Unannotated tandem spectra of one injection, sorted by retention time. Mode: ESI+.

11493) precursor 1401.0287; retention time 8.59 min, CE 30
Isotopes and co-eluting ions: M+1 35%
major: 184.0732
minor: 185.0765 660.2637 744.6375 485.3424

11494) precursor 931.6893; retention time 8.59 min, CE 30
major: 184.0737 301.7148 633.8243 501.3753

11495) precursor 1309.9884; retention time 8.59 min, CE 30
major: 184.0732
minor: 742.5374 1165.6731 929.0159 1168.0142 386.1279

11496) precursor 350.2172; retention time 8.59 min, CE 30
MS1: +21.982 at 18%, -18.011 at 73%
major: 275.3179 205.8423 91.9861 68.4456 122.1961 97.4051

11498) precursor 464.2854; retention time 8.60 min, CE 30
major: 207.2357 192.3522 75.2942 162.6498

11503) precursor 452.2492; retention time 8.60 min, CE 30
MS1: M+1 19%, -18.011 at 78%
major: 228.1072 64.0585 113.0953 98.1364 86.0159

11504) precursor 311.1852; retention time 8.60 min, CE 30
major: 127.6586 121.4122

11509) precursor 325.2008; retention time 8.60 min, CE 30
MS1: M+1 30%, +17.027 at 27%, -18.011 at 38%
major: 121.1009 87.3482 62.6952 282.5157 63.5414

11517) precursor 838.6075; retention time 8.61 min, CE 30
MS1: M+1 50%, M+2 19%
major: 184.0732
minor: 780.5562 185.0773

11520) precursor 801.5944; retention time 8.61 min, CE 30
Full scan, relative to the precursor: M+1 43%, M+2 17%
major: 184.0730 619.4689 146.9817 743.4568
minor: 86.0964 185.0765 597.4922 408.3052 129.8992 132.9500 420.2004

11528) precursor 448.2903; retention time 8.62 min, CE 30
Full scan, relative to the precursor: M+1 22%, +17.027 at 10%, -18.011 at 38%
major: 88.1120 219.7828 276.0443

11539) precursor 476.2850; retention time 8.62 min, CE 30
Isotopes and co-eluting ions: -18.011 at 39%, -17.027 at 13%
major: 383.3990 101.1049 73.7530 134.1190

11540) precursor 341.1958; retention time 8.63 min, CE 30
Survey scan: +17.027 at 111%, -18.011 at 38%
major: 165.4514 75.2429 107.5827 85.8400

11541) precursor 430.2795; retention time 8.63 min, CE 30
major: 88.1118 92.6684 99.7452

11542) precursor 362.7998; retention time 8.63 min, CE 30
major: 99.0439 56.3240 91.5447 196.2329 143.6883 127.7593

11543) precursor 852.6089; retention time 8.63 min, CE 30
major: 669.4845 146.9815 793.4772 184.0732 670.4889
minor: 647.5039 669.3367 363.2899 491.2549 487.2213 794.4879

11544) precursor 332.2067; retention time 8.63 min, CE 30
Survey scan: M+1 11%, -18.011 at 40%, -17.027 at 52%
major: 60.8885 68.0434 109.1016 96.0940 169.0850 180.9415

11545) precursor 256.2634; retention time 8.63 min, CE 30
major: 256.2637 113.4850 55.3094 115.0896
minor: 88.2259 111.1923 101.0703

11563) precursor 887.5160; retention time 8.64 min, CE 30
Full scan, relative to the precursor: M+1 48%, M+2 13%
major: 119.0853 428.2536 427.2505 184.0734
minor: 120.0893 129.0547 133.0652 318.2906 599.5359

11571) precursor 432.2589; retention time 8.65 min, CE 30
major: 88.1120 411.6489 154.9998 134.6818 244.3795 99.3427 137.0947 176.3500 56.7917 96.4886

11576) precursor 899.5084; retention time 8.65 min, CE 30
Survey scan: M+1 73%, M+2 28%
major: 184.0737 119.0857 576.1830 272.8687 139.9498 126.8956

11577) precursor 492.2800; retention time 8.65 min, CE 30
major: 88.1121 102.1277 79.1414 76.6798 131.3521 84.6806 66.1626 112.9814

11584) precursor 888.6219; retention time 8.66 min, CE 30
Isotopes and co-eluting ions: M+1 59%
major: 184.0732 119.0851 429.2494
minor: 428.2524 120.0891 830.5494 105.9800 741.3689 142.0526 95.9212 135.0818

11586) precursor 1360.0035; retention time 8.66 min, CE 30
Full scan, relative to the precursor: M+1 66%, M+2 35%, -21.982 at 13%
major: 184.0728
minor: 1010.8747 156.8244 1325.6438 792.5690 444.4313 315.8460 271.2255

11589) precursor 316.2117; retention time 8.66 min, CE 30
major: 111.0441 316.2149 238.2255 133.9458 55.0348

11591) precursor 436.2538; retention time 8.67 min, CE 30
major: 149.0236 167.0341 99.0436 102.1420

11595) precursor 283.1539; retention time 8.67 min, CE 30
major: 58.3060 279.1641 211.6994 59.0043 57.7742 56.5601

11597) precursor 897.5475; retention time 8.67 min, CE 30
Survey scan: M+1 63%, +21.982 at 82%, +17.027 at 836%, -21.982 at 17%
major: 637.5168 184.0733 353.3062 95.0857 632.4746 175.9449 201.1639 602.6880 258.9398

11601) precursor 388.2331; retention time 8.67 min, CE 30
major: 88.1115 322.1349 89.8655 69.0773

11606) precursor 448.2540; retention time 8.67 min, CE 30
major: 88.1122 69.0698 167.9891 61.0650

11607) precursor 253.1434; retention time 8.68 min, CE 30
major: 128.1770 67.1627 105.4055 53.9567 55.6571

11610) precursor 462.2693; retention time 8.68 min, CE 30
major: 88.1119 102.1283 190.1083 88.0474 89.9498

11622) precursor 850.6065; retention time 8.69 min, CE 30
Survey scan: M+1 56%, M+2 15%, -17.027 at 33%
major: 184.0732
minor: 792.5519 184.0522 699.9868 125.0006

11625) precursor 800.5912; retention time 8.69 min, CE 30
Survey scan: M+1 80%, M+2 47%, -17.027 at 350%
major: 184.0729
minor: 578.7049 357.8181 632.7226 191.0686 205.0886 350.2557

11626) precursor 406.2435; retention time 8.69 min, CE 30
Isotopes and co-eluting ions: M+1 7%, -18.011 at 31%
major: 236.2150 94.5448 60.2630 363.6667 390.2924 99.3089 55.8877 60.2573

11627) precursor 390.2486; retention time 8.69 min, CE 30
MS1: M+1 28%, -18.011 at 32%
major: 149.0228
minor: 88.1119 71.0853 176.6463 71.6390 84.7751

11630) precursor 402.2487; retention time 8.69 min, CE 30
major: 88.1119 90.4451 75.1485 69.4941 60.8805 319.4278 179.0022

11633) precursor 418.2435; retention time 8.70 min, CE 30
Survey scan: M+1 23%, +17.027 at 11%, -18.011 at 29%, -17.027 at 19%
major: 88.1118 102.1270 145.5706

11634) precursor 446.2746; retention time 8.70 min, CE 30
major: 88.1121 143.2281 125.2237 82.2613

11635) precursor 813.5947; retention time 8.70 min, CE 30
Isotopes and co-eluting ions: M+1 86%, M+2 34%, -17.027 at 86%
major: 631.4702 146.9817 184.0732 755.4672 86.0963
minor: 609.4893 325.2744 248.1819 662.2396 570.1785

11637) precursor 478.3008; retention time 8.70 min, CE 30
major: 88.1123 154.8405 182.4459 313.5544 58.1892 74.9222

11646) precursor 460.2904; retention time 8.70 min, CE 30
major: 159.0654 383.3155 251.2805 193.0045 88.1123 339.1268

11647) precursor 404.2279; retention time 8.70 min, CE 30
major: 88.1119 228.3088 88.6956 96.9016 77.0413 193.6099 63.4132 76.3706 131.7618 89.7205

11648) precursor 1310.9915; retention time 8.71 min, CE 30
major: 184.0720 741.1853 422.4494 228.7989

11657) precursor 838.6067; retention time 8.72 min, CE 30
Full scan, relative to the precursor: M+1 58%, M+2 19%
major: 184.0730
minor: 780.5546

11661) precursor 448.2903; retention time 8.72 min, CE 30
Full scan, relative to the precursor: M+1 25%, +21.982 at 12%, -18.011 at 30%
major: 88.1120 269.7401 104.9020 94.0059 412.8514

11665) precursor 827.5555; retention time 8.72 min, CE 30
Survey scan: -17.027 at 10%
major: 184.0733 645.4855 146.9817 611.4982 327.2903 769.4762 623.5046
minor: 146.9944 131.0858 166.9465 309.3066

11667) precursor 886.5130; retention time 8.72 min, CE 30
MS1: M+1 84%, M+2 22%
major: 184.0733 119.0852
minor: 120.0883 429.2540 823.5450 244.1537 722.0870

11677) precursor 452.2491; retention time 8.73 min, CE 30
major: 100.0811 299.6895 418.7741 418.7024

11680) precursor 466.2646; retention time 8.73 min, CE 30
major: 61.5777 328.9604 60.5284

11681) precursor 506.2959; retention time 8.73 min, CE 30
major: 88.1119 360.6923 84.4911 70.1206 77.5064 95.4627

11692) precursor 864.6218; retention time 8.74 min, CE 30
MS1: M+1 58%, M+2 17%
major: 184.0733
minor: 806.5728 506.9715

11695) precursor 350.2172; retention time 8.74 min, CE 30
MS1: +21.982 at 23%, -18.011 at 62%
major: 57.8822 55.6362 62.0681 62.8078

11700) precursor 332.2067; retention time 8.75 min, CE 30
major: 72.0305 139.8483 245.0677 74.9711 51.9149

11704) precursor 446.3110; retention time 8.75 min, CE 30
major: 88.1120 123.5974 361.1357 69.4790 130.9502 173.7231 50.8621

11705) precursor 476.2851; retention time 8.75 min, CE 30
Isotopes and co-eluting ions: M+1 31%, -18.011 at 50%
major: 272.5119 98.1656 414.5420 55.7769 250.4416 266.3024

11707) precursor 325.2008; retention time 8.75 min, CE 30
major: 85.6023 63.6171 77.7032 63.2317 61.4039 51.4671 90.4992 59.9820 165.1668

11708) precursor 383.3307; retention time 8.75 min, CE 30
major: 383.3317 84.4878 212.5949 101.7704 194.3114 125.5135 138.7431 226.0899

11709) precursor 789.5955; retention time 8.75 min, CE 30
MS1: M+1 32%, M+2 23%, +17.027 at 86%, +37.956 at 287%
major: 184.0730 607.4697 146.9825 86.0963
minor: 185.0773 138.1665

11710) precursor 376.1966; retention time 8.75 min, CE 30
major: 88.1120 282.2636 97.0646 101.0604

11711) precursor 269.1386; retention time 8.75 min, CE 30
major: 59.6543 89.6877 84.6742

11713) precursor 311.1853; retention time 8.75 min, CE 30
major: 268.3830 151.9820 253.4365 309.5269 88.5767 290.6020

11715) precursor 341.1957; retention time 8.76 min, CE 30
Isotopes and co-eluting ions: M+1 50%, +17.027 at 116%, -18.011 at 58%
major: 53.6093 52.3896 185.2967 110.1801 181.6421 65.8079 72.8198 185.0291

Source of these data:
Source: Caenorhabditis elegans
Mass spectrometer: Thermo Orbitrap ID-X Tribrid
Study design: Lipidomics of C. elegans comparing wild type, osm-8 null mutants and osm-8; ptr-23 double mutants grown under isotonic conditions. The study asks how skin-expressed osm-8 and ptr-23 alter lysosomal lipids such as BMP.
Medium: NGM plates with OP50, 51 mM NaCl
Time: day 1 adult
Genotype: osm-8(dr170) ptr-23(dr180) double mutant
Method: positive mode lipidomics, C18
Material: whole worms (day 1 adults)
Title: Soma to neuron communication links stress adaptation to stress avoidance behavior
